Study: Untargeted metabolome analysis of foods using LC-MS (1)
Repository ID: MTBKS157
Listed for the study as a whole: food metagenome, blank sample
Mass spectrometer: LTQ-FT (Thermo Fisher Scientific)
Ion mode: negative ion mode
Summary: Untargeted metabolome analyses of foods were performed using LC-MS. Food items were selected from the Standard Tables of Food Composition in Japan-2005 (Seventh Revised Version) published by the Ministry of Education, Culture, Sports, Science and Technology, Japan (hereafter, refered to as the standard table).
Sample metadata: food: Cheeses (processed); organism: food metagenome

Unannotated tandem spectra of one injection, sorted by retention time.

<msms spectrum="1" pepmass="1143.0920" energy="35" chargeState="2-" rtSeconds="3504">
<mzs>408.3309 626.1139 645.9123 695.6295 744.0845 753.0946 765.5677 796.1063 805.2325 955.3610 963.0482 963.9570 984.8064 1005.2461 1020.1099 1046.8202 1051.4600 1060.7664 1062.7417 1112.4443 1125.2919 1125.9825 1373.6177 1374.7495 1391.4656 1392.6152 1506.8080 1507.7471 1685.5809 1796.6813 1813.7205 1894.0680 1894.9554 1910.9916 1911.9872 1978.6801</mzs>
<intensities>6 6 6 59 9 13 9 11 69 12 9 5 13 9 9 6 5 23 6 31 11 8 9 7 33 21 6 5 6 5 6 26 19 26 11 100</intensities>
</msms>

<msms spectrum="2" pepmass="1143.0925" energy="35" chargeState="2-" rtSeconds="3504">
<mzs>374.3315 408.2722 489.1703 695.4564 733.4877 753.0046 763.3123 765.4664 785.2368 805.0918 955.1637 975.3756 984.7386 1005.2231 1015.4893 1016.6084 1019.7665 1035.8066 1060.8049 1062.6591 1112.0222 1112.6752 1125.4763 1373.3678 1391.6675 1392.5497 1649.7299 1796.8021 1893.8020 1894.9880 1909.5779 1910.4008 1911.0364 1911.8929 1927.0443 1939.9929</mzs>
<intensities>11 8 6 51 4 24 11 8 6 100 17 6 12 13 6 5 28 4 7 7 19 34 15 10 46 17 5 16 31 24 9 5 31 11 13 31</intensities>
</msms>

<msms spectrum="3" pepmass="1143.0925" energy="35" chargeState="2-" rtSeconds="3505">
<mzs>374.3249 695.7092 696.3926 743.9222 765.4456 766.6605 795.9763 804.9307 805.5936 955.3060 956.1833 964.3427 976.2351 985.3840 989.5925 1013.9619 1017.0612 1019.8496 1060.7324 1069.1035 1112.3021 1113.2955 1125.7563 1134.2939 1373.6100 1374.6116 1391.6168 1392.5959 1813.9594 1893.8295 1894.8400 1895.7250 1910.8285 1911.8800 1912.7906 1928.1672</mzs>
<intensities>10 71 9 10 8 8 11 87 100 26 11 8 8 13 9 8 9 15 23 10 17 16 15 8 12 9 53 31 13 13 39 20 27 35 12 8</intensities>
</msms>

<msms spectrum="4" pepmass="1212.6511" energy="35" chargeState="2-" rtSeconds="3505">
<mzs>1092.5328 1160.7029 1172.8547 1173.8005 1194.8542</mzs>
<intensities>7 4 100 3 7</intensities>
</msms>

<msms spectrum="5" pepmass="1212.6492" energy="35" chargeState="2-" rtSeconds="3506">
<mzs>1050.3944 1092.6433 1122.5165 1160.6287 1172.7031 1194.5691</mzs>
<intensities>5 10 4 5 100 10</intensities>
</msms>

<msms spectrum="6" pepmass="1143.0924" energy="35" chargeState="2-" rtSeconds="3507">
<mzs>374.3744 473.2249 626.1565 695.6269 744.1907 755.6033 765.5847 795.9688 796.8652 805.1244 806.0123 862.5853 955.3251 963.1925 975.5977 984.6232 1020.1808 1039.0557 1051.9669 1060.7802 1068.9927 1112.3972 1125.5697 1373.6537 1374.7360 1391.5652 1392.8145 1684.7523 1685.7240 1797.6937 1812.9198 1893.8993 1894.8771 1909.7738 1910.8324 1912.0895</mzs>
<intensities>5 5 5 43 4 4 7 6 4 100 5 4 16 5 4 10 12 7 6 11 7 27 4 6 6 34 8 9 8 8 5 12 16 6 21 15</intensities>
</msms>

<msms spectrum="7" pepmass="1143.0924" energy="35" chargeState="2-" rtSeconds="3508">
<mzs>374.1373 473.4607 695.3716 696.0875 720.6863 753.1644 765.4861 796.1360 805.2472 806.0987 955.4182 963.2380 984.8247 1005.4773 1019.9861 1038.7534 1060.8873 1061.8254 1112.4860 1113.1516 1125.4670 1134.2629 1373.4878 1391.6107 1392.6982 1393.7811 1684.7853 1685.8041 1813.8728 1893.7878 1894.8483 1895.7878 1910.9628 1911.8992 1912.9866 1926.9330</mzs>
<intensities>5 8 31 31 7 13 8 9 100 19 11 11 8 10 10 9 20 6 27 15 10 9 10 19 18 8 7 5 6 15 15 9 16 17 5 6</intensities>
</msms>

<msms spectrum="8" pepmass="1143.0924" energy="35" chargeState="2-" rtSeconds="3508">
<mzs>374.2536 408.3870 626.0891 691.7595 695.3959 752.8462 765.5438 766.5546 796.0598 805.1096 955.2144 963.0662 975.7406 984.6854 1008.2820 1016.4709 1019.5128 1038.7349 1060.7909 1068.4786 1112.2688 1121.0607 1125.1340 1373.7532 1391.6122 1392.6627 1552.6681 1684.6866 1685.8639 1812.7557 1894.0089 1895.0199 1909.8842 1910.9304 1911.9867 1922.3373</mzs>
<intensities>8 6 5 4 32 5 7 4 10 100 11 5 9 16 5 5 4 6 17 7 28 4 14 9 29 7 5 12 4 7 23 5 6 13 4 22</intensities>
</msms>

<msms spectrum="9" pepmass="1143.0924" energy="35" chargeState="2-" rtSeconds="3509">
<mzs>374.2571 408.5767 473.3794 695.8613 744.2863 765.6306 796.5128 805.5240 806.7161 955.7719 956.7970 963.9707 975.9990 985.0767 985.8929 1020.3680 1039.2102 1061.1147 1112.8551 1113.8529 1125.7190 1134.5806 1374.6539 1391.7201 1392.7137 1393.7294 1684.7521 1685.8053 1797.6959 1894.8875 1895.7972 1896.8810 1910.8499 1911.8684 1912.8026</mzs>
<intensities>3 3 4 37 3 5 7 100 8 11 4 4 6 9 4 6 5 9 24 4 9 7 5 7 19 9 3 8 3 13 6 7 6 12 7</intensities>
</msms>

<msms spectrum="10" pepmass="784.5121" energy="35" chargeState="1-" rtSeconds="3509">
<mzs>279.2186 281.3473 415.2933 417.3642 435.3315 697.3637 716.4721 743.7068 744.3255 766.8209</mzs>
<intensities>7 7 7 14 7 100 3 5 8 3</intensities>
</msms>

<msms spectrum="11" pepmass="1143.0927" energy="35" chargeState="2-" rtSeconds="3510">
<mzs>358.2148 374.3100 408.4130 695.4362 696.1074 753.0774 765.6379 796.1853 805.2657 853.9623 862.5323 955.3323 963.1805 975.6626 984.7205 1005.4497 1019.4128 1020.3254 1038.9523 1060.8923 1068.9077 1112.3558 1124.9542 1125.7330 1373.6241 1391.6124 1392.6862 1684.6750 1685.7062 1812.7992 1813.8270 1893.8502 1894.8380 1909.8708 1910.9269 1911.9181</mzs>
<intensities>6 5 5 19 10 9 8 8 100 5 6 14 5 5 16 6 8 5 4 7 7 18 5 8 6 18 12 5 6 7 6 15 12 5 10 10</intensities>
</msms>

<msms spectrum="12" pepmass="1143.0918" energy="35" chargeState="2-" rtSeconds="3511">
<mzs>473.3535 625.9944 695.5175 696.2802 720.6515 765.7113 805.0566 862.6841 963.3678 975.7334 984.8823 1005.2543 1008.2720 1013.0310 1013.7250 1015.8009 1019.7190 1027.7119 1060.8590 1068.4341 1112.1162 1112.8358 1120.9941 1373.5786 1391.5273 1649.9003 1684.8112 1812.8123 1814.0408 1893.8331 1895.2740 1909.6750 1910.9716 1911.9152 1927.0726 1927.8678</mzs>
<intensities>5 4 38 4 5 9 100 8 11 7 13 9 8 4 5 5 7 4 10 5 12 4 7 10 28 4 6 4 6 25 6 4 18 11 5 4</intensities>
</msms>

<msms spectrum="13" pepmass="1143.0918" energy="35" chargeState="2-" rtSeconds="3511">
<mzs>358.2797 374.4226 695.5399 696.4904 752.8718 765.5250 796.3672 805.2400 806.1083 955.8762 984.8198 985.6897 1005.1252 1019.9496 1038.5226 1060.7510 1061.6068 1068.5298 1112.4493 1113.3264 1125.8916 1373.7354 1391.5018 1392.6228 1393.7955 1685.9020 1797.9724 1812.7592 1813.9281 1893.7112 1894.7760 1895.9187 1909.7350 1910.9103 1912.0018 1913.0795</mzs>
<intensities>6 7 27 11 5 12 7 100 34 10 13 6 5 7 4 11 6 8 17 10 6 6 17 12 8 7 5 6 7 11 11 8 5 11 17 5</intensities>
</msms>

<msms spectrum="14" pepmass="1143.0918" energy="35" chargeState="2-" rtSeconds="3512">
<mzs>374.1488 695.7880 696.5446 744.3748 753.6267 755.7935 765.5085 766.4948 796.3945 805.3634 806.1850 955.8812 956.7738 976.3153 985.1768 1005.5520 1020.1580 1039.3156 1047.2671 1061.4314 1112.7954 1113.7054 1125.9032 1134.5516 1373.5796 1391.6140 1392.6481 1393.6862 1685.7679 1894.1847 1894.9308 1895.8971 1910.8044 1911.9750 1913.0543 1928.0510</mzs>
<intensities>5 22 10 4 6 5 5 7 5 100 36 12 5 6 19 6 6 5 4 12 14 4 7 6 4 9 17 6 7 5 10 8 6 17 10 4</intensities>
</msms>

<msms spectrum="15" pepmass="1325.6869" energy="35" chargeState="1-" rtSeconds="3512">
<mzs>473.2818 480.4644 627.6136 723.2485 851.3023 906.5643 965.5339 966.5605 1055.5090 1132.6528 1176.7080 1245.6033 1263.4854 1307.6824</mzs>
<intensities>9 19 5 7 8 3 17 4 17 5 18 3 7 100</intensities>
</msms>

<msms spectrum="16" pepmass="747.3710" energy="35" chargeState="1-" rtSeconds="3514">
<mzs>235.2441 406.3298 413.3376 415.3619 533.3378 588.5247 614.3817 632.4446</mzs>
<intensities>4 6 6 19 5 6 11 100</intensities>
</msms>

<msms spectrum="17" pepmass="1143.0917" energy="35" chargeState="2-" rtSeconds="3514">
<mzs>358.2237 374.1637 473.4254 695.7405 696.4716 753.3378 765.6306 796.4342 805.3511 806.1805 955.8018 956.7709 963.8643 976.2188 984.8942 985.7333 1020.0481 1038.9817 1060.9626 1061.6256 1069.3208 1112.8463 1125.8263 1134.6982 1391.7109 1392.7333 1393.8719 1685.7146 1686.7723 1797.7605 1813.8917 1894.9813 1895.8407 1910.8817 1911.9740 1912.9641</mzs>
<intensities>4 5 5 31 15 13 7 6 100 37 12 6 7 8 8 8 9 5 6 6 11 28 6 6 8 19 7 7 7 4 8 8 6 8 17 6</intensities>
</msms>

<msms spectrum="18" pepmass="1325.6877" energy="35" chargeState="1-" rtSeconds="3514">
<mzs>473.2992 480.2986 584.1442 723.3909 851.4208 947.6301 965.5881 966.6517 1055.6095 1132.6165 1176.5208 1263.7603 1307.5569 1308.7981</mzs>
<intensities>8 16 3 6 5 3 16 10 11 6 27 8 100 5</intensities>
</msms>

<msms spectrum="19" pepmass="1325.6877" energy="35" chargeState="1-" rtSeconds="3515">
<mzs>455.5398 462.3188 473.3491 474.4849 480.4414 481.4682 584.5210 627.2349 723.4000 724.4956 852.1797 947.6244 948.6210 965.5671 966.5652 967.5204 1055.5072 1056.5453 1088.5884 1089.5945 1132.6682 1133.6851 1176.5895 1177.6035 1263.6978 1264.7124 1282.0505 1284.8342 1290.5228 1303.9550 1307.6235 1308.7424</mzs>
<intensities>5 6 10 7 31 6 4 8 14 6 7 6 4 20 40 3 18 7 4 3 19 11 36 33 4 9 25 5 7 36 96 100</intensities>
</msms>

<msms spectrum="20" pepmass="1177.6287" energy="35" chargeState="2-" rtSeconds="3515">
<mzs>373.3705 742.2078 862.2511 962.8812 1067.7932 1080.7588 1081.8569 1082.8582 1094.0288 1103.5391 1104.3333 1115.6260 1116.2660 1124.9086 1125.8002 1137.9189 1146.8975 1148.1040 1155.8940 1159.7400 1160.8368 1642.8514 1643.9139 1900.4329 1995.0969 1996.8492</mzs>
<intensities>3 4 12 8 5 4 100 3 68 11 3 16 5 23 4 8 48 5 57 34 3 3 4 3 17 3</intensities>
</msms>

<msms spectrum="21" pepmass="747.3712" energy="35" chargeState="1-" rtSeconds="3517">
<mzs>235.1958 405.6813 406.3882 413.2347 415.2905 588.3287 614.4081 632.3956</mzs>
<intensities>5 7 6 5 24 4 7 100</intensities>
</msms>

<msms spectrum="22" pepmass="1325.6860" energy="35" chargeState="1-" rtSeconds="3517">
<mzs>473.2374 480.3579 723.4845 851.4613 947.4661 965.4109 966.5514 1055.5284 1065.2545 1094.7263 1132.5345 1176.6401 1263.5581 1307.6010</mzs>
<intensities>7 22 4 6 5 19 6 9 3 5 12 24 5 100</intensities>
</msms>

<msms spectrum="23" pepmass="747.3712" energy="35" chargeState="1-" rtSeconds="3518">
<mzs>235.1589 314.3827 405.3418 406.3185 407.3348 413.3525 414.6621 415.5039 416.4974 533.5094 588.5416 614.4899 615.3384 632.3745 633.3574 704.5781</mzs>
<intensities>8 3 5 11 6 4 5 14 10 5 11 16 12 100 97 4</intensities>
</msms>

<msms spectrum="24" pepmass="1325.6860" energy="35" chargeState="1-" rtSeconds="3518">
<mzs>462.3890 463.2932 473.4733 480.3784 481.4258 714.6030 723.2849 724.4764 851.4192 852.6108 947.3694 965.5092 966.5464 967.6268 1037.4913 1055.5812 1056.6208 1132.6775 1133.7382 1176.5635 1177.6239 1246.6843 1263.6194 1264.7041 1281.6228 1282.3879 1290.4336 1303.8345 1305.1248 1307.6237 1308.6736</mzs>
<intensities>5 3 9 28 8 6 9 3 12 4 6 20 30 7 3 22 11 20 8 26 23 6 8 3 9 8 3 30 3 100 82</intensities>
</msms>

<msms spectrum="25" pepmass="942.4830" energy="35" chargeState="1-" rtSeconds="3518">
<mzs>862.5972 898.4757 924.3303</mzs>
<intensities>100 4 46</intensities>
</msms>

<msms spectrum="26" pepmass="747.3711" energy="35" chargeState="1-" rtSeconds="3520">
<mzs>235.2007 405.2054 406.3153 413.3681 415.3670 533.4008 535.3952 588.5069 614.4559 632.4246 729.0186</mzs>
<intensities>4 3 5 6 19 3 3 6 8 100 3</intensities>
</msms>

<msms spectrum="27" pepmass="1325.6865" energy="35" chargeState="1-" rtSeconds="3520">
<mzs>473.2492 480.3405 481.3621 584.3110 723.3560 740.6840 851.5342 852.4272 948.7628 965.5240 966.6121 967.4811 1055.4923 1056.5548 1094.6143 1132.6265 1133.7058 1176.4753 1177.5793 1246.5840 1263.7316 1264.6385 1265.4407 1281.9766 1303.5920 1304.2327 1307.6077 1308.6196</mzs>
<intensities>10 30 8 4 11 3 6 3 4 26 25 3 14 6 6 17 7 42 20 4 8 4 4 11 17 26 100 69</intensities>
</msms>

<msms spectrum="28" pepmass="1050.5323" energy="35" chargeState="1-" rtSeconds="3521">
<mzs>374.1790 471.3904 489.3972 674.3617 675.3702 693.2952 733.5040 790.5707 841.4468 885.4330 918.5033 988.4200 1008.6375 1028.1833 1032.4215 1033.4946</mzs>
<intensities>16 3 5 19 4 11 24 7 9 21 20 7 7 4 100 12</intensities>
</msms>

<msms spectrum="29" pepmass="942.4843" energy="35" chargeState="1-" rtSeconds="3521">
<mzs>862.5833 906.4904 924.4302</mzs>
<intensities>100 5 34</intensities>
</msms>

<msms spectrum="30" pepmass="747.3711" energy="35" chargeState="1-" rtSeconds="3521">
<mzs>235.1111 243.1263 406.4332 407.1033 412.9832 414.8594 416.3256 499.4030 533.5377 535.0760 589.0621 614.4720 615.4120 632.3715 633.4248 660.7013 680.9792 688.4979 702.0172 704.5722 712.1174</mzs>
<intensities>5 3 10 6 5 14 15 5 10 3 14 10 17 100 71 8 3 8 3 6 4</intensities>
</msms>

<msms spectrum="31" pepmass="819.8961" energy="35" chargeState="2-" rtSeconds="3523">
<mzs>768.2455 780.1821 780.9975 789.2073 801.8912 802.6956</mzs>
<intensities>9 100 8 3 5 6</intensities>
</msms>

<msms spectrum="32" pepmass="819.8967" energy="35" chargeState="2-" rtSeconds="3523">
<mzs>767.9257 768.6091 780.1277 801.9117</mzs>
<intensities>8 4 100 7</intensities>
</msms>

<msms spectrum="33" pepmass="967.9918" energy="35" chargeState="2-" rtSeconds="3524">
<mzs>373.3418 374.2938 580.5048 694.6088 703.4139 704.1524 761.1850 830.1728 844.6238 845.4809 864.1780 874.2519 883.3781 885.4553 937.4065 950.2824 958.9770 1031.4893 1032.5273 1447.7435 1543.5067 1544.7120 1545.7867 1560.6974 1561.5736</mzs>
<intensities>5 7 3 8 100 59 5 4 5 5 3 4 5 6 13 6 9 4 3 4 6 7 3 8 6</intensities>
</msms>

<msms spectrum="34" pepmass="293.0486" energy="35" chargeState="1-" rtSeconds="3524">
<mzs>213.0734 214.1928 229.1172</mzs>
<intensities>100 5 6</intensities>
</msms>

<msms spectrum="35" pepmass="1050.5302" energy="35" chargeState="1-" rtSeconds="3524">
<mzs>374.3564 489.3389 566.6064 619.6536 656.3864 674.5513 715.3317 733.5230 790.4728 841.5266 885.3447 918.5732 966.4440 988.6442 1009.6265 1032.4932 1033.4757</mzs>
<intensities>18 10 3 4 6 16 6 24 4 5 12 18 8 5 4 100 8</intensities>
</msms>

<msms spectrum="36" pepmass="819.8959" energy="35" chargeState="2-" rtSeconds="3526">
<mzs>767.8793 780.1037 801.8846</mzs>
<intensities>9 100 6</intensities>
</msms>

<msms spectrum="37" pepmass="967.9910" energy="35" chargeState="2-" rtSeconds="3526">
<mzs>373.3626 374.3480 694.7159 703.6392 704.5225 760.9962 844.8264 874.1192 885.7065 937.2318 959.1484 1543.6571 1544.7281 1560.7673 1561.8066</mzs>
<intensities>4 8 5 100 8 4 4 4 4 6 5 5 5 5 5</intensities>
</msms>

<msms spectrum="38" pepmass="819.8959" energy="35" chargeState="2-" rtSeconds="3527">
<mzs>768.2061 780.2129 781.0721 801.8593 802.5575</mzs>
<intensities>11 100 6 5 4</intensities>
</msms>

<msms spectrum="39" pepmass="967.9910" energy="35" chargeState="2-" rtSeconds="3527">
<mzs>374.2195 598.8426 694.4677 703.5352 761.0174 830.0131 844.7051 883.2438 885.3970 937.2364 959.2891 1543.8033 1560.6954</mzs>
<intensities>9 3 5 100 5 3 3 4 3 7 3 9 5</intensities>
</msms>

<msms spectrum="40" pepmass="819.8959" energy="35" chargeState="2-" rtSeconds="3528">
<mzs>768.2891 780.2892 781.0568 802.1788 810.9316</mzs>
<intensities>9 100 17 7 4</intensities>
</msms>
